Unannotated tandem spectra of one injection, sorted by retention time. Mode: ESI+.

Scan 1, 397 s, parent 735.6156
86.098 / 2; 125.000 / 4; 184.074 / 100; 185.077 / 30; 497.346 / 2; 733.213 / 7

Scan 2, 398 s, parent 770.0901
86.097 / 2; 124.999 / 4; 184.073 / 100; 185.077 / 15; 369.351 / 3; 760.591 / 6; 761.588 / 9; 762.594 / 5; 767.114 / 3

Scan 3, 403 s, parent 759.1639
125.001 / 3; 184.074 / 100; 185.077 / 11; 735.571 / 2; 740.613 / 1; 756.556 / 2; 757.558 / 3

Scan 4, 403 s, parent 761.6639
86.098 / 3; 125.001 / 8; 184.074 / 100; 184.963 / 3; 185.077 / 44; 496.338 / 2; 497.341 / 3; 505.349 / 1; 578.524 / 2; 759.144 / 19

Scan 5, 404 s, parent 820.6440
184.074 / 71; 185.079 / 4; 761.593 / 16; 762.591 / 100; 782.568 / 7; 783.569 / 2; 787.607 / 4; 788.601 / 4

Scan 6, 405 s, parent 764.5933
184.073 / 11; 185.076 / 4; 186.078 / 5; 187.080 / 1; 369.355 / 1; 579.534 / 16; 760.584 / 1; 764.598 / 100

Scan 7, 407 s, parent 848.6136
184.073 / 19; 185.079 / 2; 760.583 / 10; 761.589 / 78; 788.486 / 2; 789.491 / 3; 817.572 / 2; 834.596 / 9; 845.863 / 2; 848.614 / 100

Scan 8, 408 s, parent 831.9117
184.073 / 40; 185.076 / 3; 786.606 / 1; 810.600 / 89; 811.603 / 100; 812.607 / 19

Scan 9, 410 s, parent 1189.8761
184.073 / 6; 734.576 / 2; 746.619 / 1; 748.582 / 1; 749.588 / 2; 758.568 / 7; 759.571 / 3; 760.582 / 43; 761.595 / 5; 782.567 / 4; 783.572 / 2; 786.595 / 7; 786.618 / 3; 787.602 / 5; 799.609 / 2; 808.577 / 2; 809.580 / 3; 810.598 / 100; 811.601 / 23; 812.610 / 3; 832.565 / 3; 832.594 / 3; 833.592 / 4; 834.596 / 5; 1189.863 / 16

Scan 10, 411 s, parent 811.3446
86.098 / 3; 125.000 / 8; 184.073 / 100; 184.962 / 3; 185.076 / 32; 524.372 / 3; 525.375 / 3; 527.332 / 1; 807.996 / 1; 808.998 / 16

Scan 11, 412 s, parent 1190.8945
184.073 / 9; 760.585 / 11; 761.589 / 6; 786.601 / 100; 787.603 / 5; 808.586 / 3; 809.577 / 1; 810.599 / 74; 811.606 / 15; 812.605 / 3; 1190.883 / 4

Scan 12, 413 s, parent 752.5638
85.104 / 1; 133.099 / 1; 135.118 / 1; 184.073 / 1; 199.102 / 1; 215.181 / 1; 289.286 / 1; 331.190 / 1; 349.198 / 3; 361.277 / 1; 362.276 / 1; 367.213 / 3; 367.349 / 1; 369.350 / 20; 370.366 / 1; 455.331 / 1; 479.340 / 3; 575.502 / 2; 609.606 / 1; 611.539 / 71; 717.553 / 10; 735.564 / 5; 750.153 / 1; 752.559 / 100

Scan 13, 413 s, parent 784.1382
125.001 / 4; 184.072 / 100; 185.078 / 8; 369.357 / 15; 731.530 / 5; 761.594 / 15; 763.600 / 5; 764.576 / 2; 764.609 / 4; 782.566 / 5

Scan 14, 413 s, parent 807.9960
184.074 / 41; 185.076 / 4; 786.600 / 91; 787.604 / 100; 788.607 / 29

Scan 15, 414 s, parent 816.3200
184.073 / 44; 185.076 / 7; 186.078 / 6; 187.078 / 1; 188.082 / 2; 627.558 / 2; 633.551 / 6; 756.137 / 1; 757.539 / 4; 758.589 / 3; 781.575 / 2; 786.605 / 93; 787.607 / 85; 788.597 / 8; 788.620 / 4; 807.603 / 1; 810.603 / 89; 811.604 / 100; 812.598 / 7; 814.045 / 1

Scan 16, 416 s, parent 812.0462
86.098 / 3; 125.000 / 6; 184.074 / 100; 185.077 / 30; 186.078 / 2; 525.374 / 2; 808.993 / 9; 810.002 / 1

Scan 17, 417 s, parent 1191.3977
184.074 / 7; 786.600 / 100; 787.601 / 17; 788.606 / 1; 808.582 / 3; 809.584 / 3; 810.599 / 51; 811.602 / 8; 1191.387 / 5

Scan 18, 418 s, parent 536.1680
73.047 / 2; 147.064 / 9; 149.045 / 6; 207.033 / 3; 221.082 / 9; 223.062 / 1; 225.037 / 1; 265.023 / 4; 281.051 / 82; 299.063 / 12; 326.961 / 14; 326.987 / 1; 341.020 / 10; 344.978 / 3; 359.020 / 1; 415.034 / 24; 415.069 / 1; 503.105 / 41; 519.140 / 36; 519.182 / 1; 534.476 / 2; 536.165 / 100

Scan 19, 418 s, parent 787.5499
86.098 / 3; 125.000 / 6; 184.073 / 100; 184.962 / 3; 185.076 / 42; 524.370 / 3; 525.373 / 4; 604.537 / 2; 785.073 / 22

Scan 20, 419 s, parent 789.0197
125.000 / 4; 184.073 / 100; 185.076 / 35; 186.077 / 15; 774.597 / 3; 786.071 / 6; 786.596 / 3

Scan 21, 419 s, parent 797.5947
184.073 / 100; 185.077 / 5; 502.324 / 4; 506.360 / 2; 603.540 / 3; 608.570 / 4; 625.522 / 8; 628.531 / 2; 738.507 / 2; 749.508 / 13; 779.641 / 3; 786.598 / 93; 787.596 / 8; 788.606 / 8; 789.601 / 3; 789.626 / 2; 790.615 / 2; 795.077 / 2

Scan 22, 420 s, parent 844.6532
184.073 / 11; 786.599 / 100; 844.650 / 21

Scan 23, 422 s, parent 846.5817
184.074 / 16; 185.076 / 2; 663.541 / 6; 759.574 / 1; 787.525 / 7; 787.605 / 14; 788.608 / 100; 808.584 / 3; 837.617 / 2; 838.623 / 2

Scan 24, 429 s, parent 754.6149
135.117 / 2; 147.115 / 3; 149.134 / 2; 161.133 / 3; 175.149 / 2; 179.175 / 1; 203.181 / 2; 205.193 / 1; 215.178 / 2; 233.226 / 2; 239.130 / 2; 243.215 / 2; 257.228 / 3; 259.241 / 2; 287.279 / 1; 313.295 / 2; 315.198 / 4; 333.206 / 9; 351.216 / 6; 365.269 / 2; 367.331 / 2; 368.180 / 1; 369.228 / 5; 369.352 / 100; 370.355 / 3; 371.354 / 2; 389.303 / 1; 390.313 / 3; 391.316 / 2; 613.554 / 30; 683.546 / 2; 701.552 / 5; 719.557 / 10; 719.590 / 2; 737.559 / 7; 752.188 / 2

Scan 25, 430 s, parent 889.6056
163.112 / 6; 184.074 / 4; 217.160 / 2; 219.174 / 48; 307.117 / 4; 344.162 / 2; 362.170 / 9; 363.177 / 6; 468.216 / 3; 469.221 / 4; 524.273 / 10; 525.282 / 5; 534.513 / 2; 564.312 / 1; 564.343 / 3; 564.360 / 2; 574.269 / 2; 580.339 / 5; 581.348 / 10; 630.313 / 3; 632.325 / 2; 648.329 / 4; 686.380 / 19; 687.386 / 3; 687.409 / 3; 704.393 / 6; 742.439 / 16; 743.408 / 1; 743.451 / 13; 782.503 / 5; 798.502 / 6; 799.509 / 100; 824.603 / 2; 871.635 / 2; 872.646 / 3; 889.608 / 67

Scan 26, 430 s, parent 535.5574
252.266 / 9; 253.272 / 9; 264.269 / 96; 265.272 / 100; 270.278 / 3; 271.284 / 2; 282.280 / 15; 283.283 / 14; 505.517 / 7; 517.519 / 24

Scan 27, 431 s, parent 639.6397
88.113 / 38; 252.270 / 2; 264.272 / 9; 279.109 / 1; 282.285 / 4; 336.187 / 2; 420.838 / 2; 454.165 / 1; 454.243 / 4; 509.188 / 5; 509.284 / 2; 510.172 / 2; 510.190 / 2; 510.287 / 3; 534.525 / 22; 552.524 / 6; 552.545 / 2; 565.349 / 1; 566.252 / 3; 622.315 / 29; 622.391 / 2; 622.414 / 6; 639.638 / 100

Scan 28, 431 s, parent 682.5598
81.071 / 2; 109.102 / 2; 119.087 / 2; 121.104 / 2; 131.085 / 2; 133.101 / 3; 145.100 / 1; 147.117 / 2; 161.132 / 2; 169.097 / 2; 171.117 / 2; 173.131 / 2; 183.116 / 2; 185.134 / 3; 187.145 / 2; 199.146 / 3; 201.128 / 2; 203.175 / 3; 215.180 / 2; 223.149 / 2; 225.165 / 2; 227.180 / 3; 269.229 / 4; 283.204 / 2; 283.242 / 3; 291.202 / 2; 293.227 / 9; 311.237 / 14; 337.274 / 100; 339.290 / 3; 361.276 / 8; 385.273 / 8; 647.503 / 100; 663.374 / 2; 665.516 / 62; 680.365 / 2

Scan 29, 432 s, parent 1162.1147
59.062 / 2; 184.074 / 2; 264.276 / 1; 492.339 / 1; 516.529 / 1; 534.523 / 11; 552.541 / 2; 574.521 / 1; 610.475 / 1; 610.589 / 100; 762.604 / 19; 763.602 / 17; 764.610 / 11; 765.609 / 3; 765.640 / 1; 781.580 / 2; 784.602 / 1; 787.588 / 1; 810.594 / 1; 812.601 / 1; 1162.116 / 9

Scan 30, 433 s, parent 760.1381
86.096 / 2; 125.002 / 3; 184.074 / 100; 185.077 / 5; 741.644 / 2; 756.547 / 3; 757.213 / 1; 758.202 / 1

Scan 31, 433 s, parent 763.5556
86.098 / 2; 125.000 / 6; 184.073 / 100; 185.076 / 41; 510.356 / 2; 511.360 / 3; 761.153 / 13

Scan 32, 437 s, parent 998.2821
184.074 / 1; 221.083 / 1; 223.064 / 1; 267.002 / 1; 281.050 / 4; 285.012 / 1; 297.086 / 2; 299.061 / 1; 341.018 / 5; 355.070 / 17; 359.026 / 1; 369.121 / 1; 371.101 / 16; 415.033 / 1; 429.087 / 12; 445.120 / 12; 503.107 / 8; 519.137 / 2; 575.493 / 1; 593.154 / 1; 651.138 / 1; 741.173 / 1; 810.586 / 1; 926.726 / 1; 944.728 / 1; 945.688 / 3; 945.727 / 1; 963.257 / 12; 963.737 / 1; 995.087 / 1; 998.287 / 100

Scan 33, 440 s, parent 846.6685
184.074 / 12; 788.614 / 100

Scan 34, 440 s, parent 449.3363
59.064 / 100; 149.026 / 10; 449.339 / 65

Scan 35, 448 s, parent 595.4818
59.063 / 23; 518.477 / 1; 535.425 / 10; 578.462 / 4; 593.597 / 4; 595.485 / 100

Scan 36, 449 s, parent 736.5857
135.118 / 1; 147.117 / 2; 149.131 / 1; 161.131 / 3; 163.145 / 1; 175.146 / 3; 184.072 / 2; 201.164 / 1; 203.183 / 1; 215.181 / 1; 217.201 / 1; 243.211 / 3; 259.241 / 1; 273.252 / 2; 297.181 / 1; 315.198 / 3; 333.206 / 13; 351.219 / 10; 367.334 / 5; 368.246 / 1; 369.350 / 100; 370.353 / 5; 371.361 / 1; 371.395 / 1; 683.544 / 3; 701.546 / 9; 701.580 / 1; 718.573 / 7; 719.437 / 3; 719.557 / 20; 719.653 / 1; 736.582 / 93

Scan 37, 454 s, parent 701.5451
59.063 / 1; 123.118 / 1; 149.130 / 1; 205.079 / 1; 233.220 / 1; 315.202 / 2; 333.170 / 2; 333.206 / 2; 369.352 / 13; 382.122 / 1; 383.331 / 19; 442.330 / 1; 573.423 / 1; 573.444 / 1; 683.516 / 1; 683.547 / 3; 684.565 / 1; 701.538 / 100

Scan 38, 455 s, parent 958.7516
149.024 / 2; 165.090 / 3; 183.101 / 13; 369.353 / 100; 391.282 / 9; 551.446 / 37; 568.471 / 49; 575.496 / 3; 575.512 / 4; 661.480 / 3; 685.456 / 3; 898.635 / 6; 905.664 / 6; 923.697 / 24; 940.675 / 3; 941.594 / 3; 941.715 / 4

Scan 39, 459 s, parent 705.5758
135.115 / 2; 147.117 / 2; 175.149 / 5; 184.073 / 6; 186.074 / 1; 203.174 / 1; 233.232 / 2; 257.224 / 1; 259.260 / 1; 301.216 / 16; 303.235 / 7; 313.275 / 7; 314.277 / 5; 319.221 / 3; 319.233 / 4; 321.236 / 3; 337.234 / 15; 368.353 / 3; 369.352 / 51; 370.354 / 15; 371.351 / 3; 383.139 / 2; 392.287 / 3; 431.378 / 1; 439.192 / 4; 439.205 / 2; 466.469 / 1; 495.263 / 14; 607.398 / 4; 645.427 / 4; 670.564 / 4; 687.553 / 4; 687.582 / 4; 688.415 / 4; 688.568 / 16; 705.576 / 100

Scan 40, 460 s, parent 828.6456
184.073 / 9; 264.268 / 1; 282.281 / 1; 300.287 / 1; 318.300 / 1; 369.352 / 2; 531.360 / 1; 555.365 / 1; 601.534 / 1; 630.621 / 1; 636.636 / 1; 648.633 / 13; 649.514 / 3; 664.521 / 1; 666.640 / 31; 762.581 / 1; 768.608 / 1; 769.522 / 1; 769.606 / 1; 776.603 / 1; 810.677 / 1; 811.616 / 1; 820.712 / 1; 821.657 / 2; 825.999 / 1; 826.088 / 1; 828.651 / 100

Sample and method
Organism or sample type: Rattus norvegicus
This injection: feeding state: Fast; genotype: low capacity runner; time: 52 weeks of diet; material: plasma; treatment: ad libitum feeding; method: reversed phase LC-QTOF
Data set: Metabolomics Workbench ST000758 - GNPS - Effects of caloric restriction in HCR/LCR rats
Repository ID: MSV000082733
